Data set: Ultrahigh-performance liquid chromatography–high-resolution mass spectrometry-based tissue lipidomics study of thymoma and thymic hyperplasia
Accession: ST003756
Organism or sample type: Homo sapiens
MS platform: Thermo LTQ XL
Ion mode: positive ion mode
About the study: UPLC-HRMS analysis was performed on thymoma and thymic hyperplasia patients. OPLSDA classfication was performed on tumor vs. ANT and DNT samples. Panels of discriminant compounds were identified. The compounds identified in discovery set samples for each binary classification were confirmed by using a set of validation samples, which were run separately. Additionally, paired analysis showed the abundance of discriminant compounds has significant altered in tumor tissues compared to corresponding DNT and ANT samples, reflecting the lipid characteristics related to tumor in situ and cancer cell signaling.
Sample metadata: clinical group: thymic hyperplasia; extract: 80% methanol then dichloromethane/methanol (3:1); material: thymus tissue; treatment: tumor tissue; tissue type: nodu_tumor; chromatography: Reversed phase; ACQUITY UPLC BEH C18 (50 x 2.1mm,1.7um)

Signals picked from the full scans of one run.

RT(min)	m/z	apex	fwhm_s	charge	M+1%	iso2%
0.96	384.360	2.0e4	15	-	-	-
0.96	427.356	1.7e4	7	-	-	-
0.96	319.285	1.5e4	6	-	-	-
0.96	445.367	1.3e4	9	1	32	-
0.96	328.321	1.1e4	6	-	-	-
0.96	370.404	1.1e4	9	-	-	-
0.96	454.291	9.1e3	5	-	-	-
0.96	384.325	9.0e3	10	-	-	-
0.96	245.734	8.6e3	6	-	-	-
0.96	341.266	8.2e3	4	-	-	-
0.96	384.319	5.7e3	10	-	-	-
0.96	693.132	5.2e3	11	3	117	-
0.96	138.091	5.1e3	19	-	-	-
0.96	360.362	4.5e3	13	-	-	-
0.98	292.285	5.1e4	6	-	-	-
0.98	438.378	4.5e4	7	1	19	-
0.98	275.259	1.5e4	7	-	-	-
0.98	533.503	1.0e4	7	-	-	-
0.98	450.300	6.7e3	5	-	-	-
0.98	407.339	6.2e3	16	-	-	-
0.98	186.149	4.9e3	9	-	-	-
1.00	463.377	4.8e4	7	1	19	-
1.00	408.335	8.8e3	7	-	-	-
1.00	348.238	7.2e3	10	-	-	-
1.00	333.300	6.8e3	6	-	-	-
1.00	920.481	6.5e3	6	-	-	-
1.00	413.381	5.3e3	29	-	-	-
1.00	406.318	5.0e3	9	-	-	-
1.00	158.081	4.6e3	21	-	-	-
1.01	302.246	5.5e4	7	1	16	-
1.01	394.352	5.3e4	8	1	17	-
1.01	617.597	4.4e4	10	-	-	-
1.01	364.216	4.1e4	6	1	10	-
1.01	263.237	1.0e4	7	-	-	-
1.01	650.438	9.4e3	13	-	-	-
1.01	242.176	8.9e3	10	-	-	-
1.01	384.371	8.9e3	18	-	-	-
1.01	663.780	7.4e3	11	-	-	-
1.01	649.774	6.7e3	5	-	-	-
1.01	643.471	5.6e3	5	-	-	-
1.01	409.878	5.5e3	5	-	-	-
1.01	442.345	5.0e3	7	-	-	-
1.01	986.651	4.8e3	6	-	-	-
1.03	318.219	1.1e4	8	-	-	-
1.03	678.789	1.0e4	7	-	-	-
1.03	306.300	9.2e3	10	-	-	-
1.03	480.343	8.3e3	8	-	-	-
1.03	964.636	7.7e3	5	2	97	-
1.03	530.403	7.3e3	6	-	-	-
1.03	456.289	6.9e3	9	-	-	-
1.03	672.525	6.7e3	7	-	-	-
1.03	482.359	6.2e3	6	-	-	-
1.03	293.288	5.3e3	10	-	-	-
1.03	526.313	5.1e3	12	-	-	-
1.03	385.362	5.0e3	9	-	-	-
1.03	755.529	4.9e3	6	-	-	-
1.03	416.885	4.7e3	6	-	-	-
1.04	232.173	3.7e4	4	-	-	-
1.04	314.342	3.5e4	6	-	-	-
1.04	376.319	2.9e4	6	1	18	-
1.04	438.297	2.1e4	6	-	-	-
1.04	382.331	1.8e4	26	-	-	-
1.04	942.625	1.3e4	6	2	92	-
1.04	324.362	1.3e4	12	-	-	-
1.04	408.292	1.1e4	5	-	-	-
1.04	540.446	1.0e4	9	-	-	-
1.04	711.502	9.2e3	5	2	72	-
1.04	628.497	7.6e3	8	-	-	-
1.04	581.499	6.3e3	5	-	-	-
1.04	338.378	6.2e3	17	-	-	-
1.06	270.280	2.5e4	6	-	-	-
1.06	898.600	2.3e4	6	2	82	-
1.06	618.600	1.5e4	11	-	-	-
1.06	920.614	1.4e4	8	2	82	-
1.06	428.372	1.1e4	5	-	-	-
1.06	634.763	1.1e4	7	-	-	-
1.06	549.570	1.1e4	5	-	-	-
1.06	733.517	1.0e4	4	-	-	-
1.06	584.471	8.8e3	10	-	-	-
1.06	649.104	7.9e3	6	-	-	-
1.06	434.323	7.1e3	27	-	-	-
1.06	366.336	5.8e3	10	-	-	-
1.06	635.097	5.3e3	4	-	-	-
1.08	653.654	2.2e4	6	1	38	-
1.08	340.394	1.8e4	7	1	22	-
1.08	689.490	1.2e4	6	2	61	-
1.08	645.463	8.0e3	6	1	35	-
1.08	667.477	8.0e3	6	2	58	-
1.08	619.753	7.4e3	5	3	82	-
1.08	634.428	6.0e3	7	-	-	-
1.08	294.279	5.3e3	6	-	-	-
1.09	876.587	2.4e4	8	2	79	-
1.09	269.227	1.3e4	5	-	-	-
1.09	623.450	7.3e3	7	2	73	-
1.09	601.441	5.1e3	5	-	-	-
1.11	535.519	3.2e4	4	1	30	-
1.11	854.573	1.9e4	8	2	116	-
1.11	452.393	1.4e4	10	-	-	-
1.11	496.419	1.4e4	9	1	26	-
1.11	833.563	1.2e4	7	-	-	-
1.11	593.595	6.8e3	5	-	-	-
1.11	898.617	6.4e3	7	-	-	-
1.11	579.929	4.7e3	4	-	-	-
1.12	511.518	1.4e4	5	-	-	-
1.12	431.383	1.0e4	4	-	-	-
1.12	811.550	8.5e3	11	-	-	-
1.12	372.347	8.2e3	7	-	-	-
1.12	411.393	7.9e3	8	-	-	-
1.12	810.559	7.5e3	10	-	-	-
1.12	877.104	7.5e3	8	-	-	-
1.12	388.393	5.3e3	25	-	-	-
1.14	568.426	3.5e4	7	1	28	-
1.14	356.388	2.4e4	7	1	20	-
1.14	832.560	1.8e4	7	2	93	-
1.14	270.322	1.2e4	9	-	-	-
1.14	273.290	1.2e4	5	-	-	-
1.14	270.310	9.9e3	7	-	-	-
1.14	227.212	9.1e3	7	-	-	-
1.14	133.105	5.9e3	14	-	-	-
1.16	327.337	1.6e4	9	1	24	-
1.16	810.546	1.4e4	10	2	77	-
1.16	551.586	1.3e4	6	-	-	-
1.16	621.485	6.3e3	9	-	-	-
1.16	551.425	6.1e3	7	-	-	-
1.16	404.312	5.7e3	23	-	-	-
1.16	395.276	4.9e3	5	-	-	-
1.16	258.279	4.4e3	11	-	-	-
1.16	250.178	4.4e3	25	-	-	-
1.17	282.287	2.7e4	11	-	-	-
1.17	563.529	2.3e4	7	1	42	-
1.17	408.367	1.6e4	11	-	-	-
1.17	458.305	1.5e4	11	-	-	-
1.17	320.235	1.4e4	7	-	-	-
1.17	398.435	1.4e4	7	-	-	-
1.17	788.533	1.4e4	9	2	87	-
1.17	282.294	1.2e4	9	-	-	-
1.17	563.590	1.1e4	8	-	-	-
1.17	338.329	1.0e4	19	-	-	-
1.17	288.287	9.4e3	10	-	-	-
1.17	354.409	8.4e3	15	-	-	-
1.17	637.473	7.9e3	7	-	-	-
1.17	564.532	7.8e3	6	-	-	-
1.17	584.422	7.5e3	8	-	-	-
1.17	407.339	6.1e3	13	-	-	-
1.17	383.335	5.5e3	15	-	-	-
1.17	398.247	5.4e3	9	-	-	-
1.17	434.359	5.1e3	15	-	-	-
1.17	846.673	5.0e3	4	-	-	-
1.17	172.076	4.8e3	18	-	-	-
1.19	623.529	2.8e4	7	1	37	-
1.19	928.773	2.8e4	9	1	57	18
1.19	631.524	2.8e4	9	1	43	-
1.19	665.575	2.2e4	8	1	38	-
1.19	549.408	2.0e4	9	-	-	-
1.19	996.760	1.2e4	9	-	-	-
1.19	723.159	1.1e4	7	2	90	-
1.19	715.490	1.1e4	9	1	45	-
1.19	788.542	1.0e4	10	2	118	-
1.19	438.239	8.0e3	9	-	-	-
1.19	863.793	7.6e3	7	2	117	-
1.19	270.243	5.6e3	16	-	-	-
1.19	439.425	4.4e3	4	-	-	-
1.20	105.042	5.9e4	9	-	-	-
1.20	352.394	2.4e4	5	1	23	-
1.20	912.796	2.1e4	9	1	70	-
1.20	198.161	1.8e4	16	-	-	-
1.20	766.524	1.3e4	8	2	70	-
1.20	567.419	1.1e4	9	-	-	-
1.20	434.218	9.3e3	10	-	-	-
1.20	917.782	9.1e3	6	1	52	-
1.20	350.253	8.7e3	13	-	-	-
1.20	273.494	8.3e3	16	-	-	-
1.20	429.446	8.0e3	17	-	-	-
1.20	902.767	6.1e3	5	-	-	-
1.20	651.523	5.4e3	7	-	-	-
1.20	140.889	5.3e3	8	-	-	-
1.20	398.362	4.8e3	10	-	-	-
1.20	241.564	4.6e3	27	-	-	-
1.20	618.402	4.5e3	20	-	-	-
1.22	918.745	2.1e4	7	1	45	-
1.22	667.597	1.4e4	7	1	44	-
1.22	173.132	1.1e4	10	-	-	-
1.22	283.278	1.0e4	9	-	-	-
1.22	769.664	9.4e3	8	1	44	-
1.22	472.356	8.8e3	8	-	-	-
1.22	582.523	7.0e3	6	2	77	-
1.22	863.806	6.4e3	7	-	-	-
1.22	385.342	5.2e3	6	-	-	-
1.22	532.226	5.2e3	13	-	-	-
1.22	161.107	5.1e3	13	-	-	-
1.22	470.373	4.5e3	9	-	-	-
1.24	364.342	3.1e4	8	-	-	-
1.24	424.282	2.8e4	9	1	17	-
1.24	386.326	2.5e4	9	1	19	-
1.24	200.034	1.1e4	9	-	-	-
1.24	744.508	1.1e4	9	2	90	-
1.24	209.154	7.1e3	23	-	-	-
1.24	282.301	6.2e3	9	-	-	-
1.24	997.764	6.0e3	9	-	-	-
1.24	966.251	5.7e3	21	-	-	-
